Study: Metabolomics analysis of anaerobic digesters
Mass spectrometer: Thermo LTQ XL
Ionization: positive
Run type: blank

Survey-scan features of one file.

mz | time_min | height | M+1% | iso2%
288.117 | 15.27 | 1.2e4 | - | -
277.104 | 15.27 | 1.1e4 | - | -
321.130 | 15.27 | 8.9e3 | - | -
301.007 | 15.29 | 9.0e3 | - | -
237.944 | 15.29 | 7.9e3 | - | -
358.368 | 15.29 | 7.3e3 | - | -
200.027 | 15.30 | 3.5e4 | - | -
102.033 | 15.30 | 1.6e4 | - | -
155.154 | 15.30 | 1.4e4 | - | -
258.971 | 15.30 | 8.3e3 | - | -
218.975 | 15.30 | 7.7e3 | - | -
158.990 | 15.30 | 7.1e3 | - | -
100.112 | 15.30 | 6.3e3 | - | -
200.019 | 15.32 | 4.2e4 | - | -
182.947 | 15.32 | 1.0e4 | - | -
81.987 | 15.33 | 5.1e4 | - | -
98.975 | 15.33 | 4.0e4 | - | -
181.978 | 15.33 | 2.3e4 | - | -
164.079 | 15.33 | 1.9e4 | - | -
118.086 | 15.33 | 1.8e4 | - | -
143.994 | 15.33 | 1.5e4 | - | -
286.107 | 15.33 | 1.4e4 | - | -
167.110 | 15.33 | 1.2e4 | - | -
365.970 | 15.33 | 1.0e4 | - | -
202.056 | 15.33 | 8.2e3 | - | -
286.121 | 15.35 | 1.2e4 | - | -
166.116 | 15.35 | 1.0e4 | - | -
207.159 | 15.35 | 1.0e4 | - | -
200.042 | 15.36 | 1.8e4 | - | -
98.965 | 15.36 | 9.5e3 | - | -
199.180 | 15.36 | 8.5e3 | - | -
480.279 | 15.36 | 8.0e3 | - | -
157.997 | 15.38 | 5.9e3 | - | -
98.975 | 15.39 | 4.0e4 | - | -
200.028 | 15.39 | 2.8e4 | - | -
302.305 | 15.39 | 1.2e4 | - | -
165.115 | 15.39 | 1.2e4 | - | -
256.946 | 15.41 | 1.3e4 | - | -
502.373 | 15.41 | 1.0e4 | - | -
164.119 | 15.42 | 1.6e4 | - | -
200.036 | 15.42 | 8.4e3 | - | -
287.116 | 15.44 | 8.5e4 | - | -
200.033 | 15.44 | 1.5e4 | - | -
572.942 | 15.44 | 1.2e4 | - | -
146.099 | 15.44 | 1.1e4 | - | -
301.983 | 15.45 | 1.1e4 | - | -
225.986 | 15.45 | 6.3e3 | - | -
130.159 | 15.47 | 2.7e5 | - | -
158.012 | 15.47 | 2.6e5 | - | -
77.071 | 15.47 | 2.4e4 | - | -
166.114 | 15.47 | 1.7e4 | - | -
207.488 | 15.47 | 7.2e3 | - | -
98.000 | 15.47 | 6.8e3 | - | -
64.015 | 15.48 | 1.8e5 | - | -
228.493 | 15.48 | 1.2e4 | - | -
61.047 | 15.50 | 1.2e4 | - | -
141.113 | 15.50 | 8.4e3 | - | -
268.103 | 15.50 | 8.3e3 | - | -
354.907 | 15.52 | 1.1e4 | - | -
83.060 | 15.52 | 1.0e4 | - | -
118.086 | 15.54 | 2.1e4 | - | -
200.013 | 15.54 | 1.2e4 | - | -
158.988 | 15.54 | 8.8e3 | - | -
330.897 | 15.54 | 8.5e3 | - | -
301.008 | 15.54 | 7.1e3 | - | -
177.006 | 15.55 | 1.8e4 | - | -
480.280 | 15.55 | 1.0e4 | - | -
158.984 | 15.57 | 2.3e4 | - | -
117.113 | 15.57 | 1.0e4 | - | -
212.087 | 15.57 | 6.9e3 | - | -
72.879 | 15.57 | 6.6e3 | - | -
502.374 | 15.58 | 8.2e3 | - | -
90.525 | 15.61 | 1.2e4 | - | -
251.043 | 15.61 | 6.5e3 | - | -
77.071 | 15.63 | 2.3e4 | - | -
241.528 | 15.64 | 2.1e4 | - | -
325.072 | 15.64 | 1.9e4 | - | -
150.094 | 15.64 | 1.4e4 | - | -
286.483 | 15.64 | 7.9e3 | - | -
202.056 | 15.64 | 7.5e3 | - | -
172.907 | 15.64 | 6.5e3 | - | -
98.975 | 15.66 | 2.5e4 | - | -
139.968 | 15.66 | 1.4e4 | - | -
218.974 | 15.66 | 1.0e4 | - | -
139.989 | 15.66 | 1.0e4 | - | -
109.076 | 15.66 | 9.5e3 | - | -
282.013 | 15.66 | 9.3e3 | - | -
228.001 | 15.66 | 8.6e3 | - | -
194.487 | 15.66 | 8.6e3 | - | -
200.027 | 15.67 | 4.7e4 | - | -
286.107 | 15.67 | 1.6e4 | - | -
143.994 | 15.67 | 1.2e4 | - | -
259.060 | 15.69 | 9.7e3 | - | -
100.112 | 15.69 | 8.1e3 | - | -
277.104 | 15.69 | 7.3e3 | - | -
162.989 | 15.69 | 6.5e3 | - | -
370.295 | 15.70 | 1.8e4 | - | -
166.116 | 15.70 | 7.8e3 | - | -
158.012 | 15.72 | 2.1e5 | - | -
164.123 | 15.72 | 1.3e4 | - | -
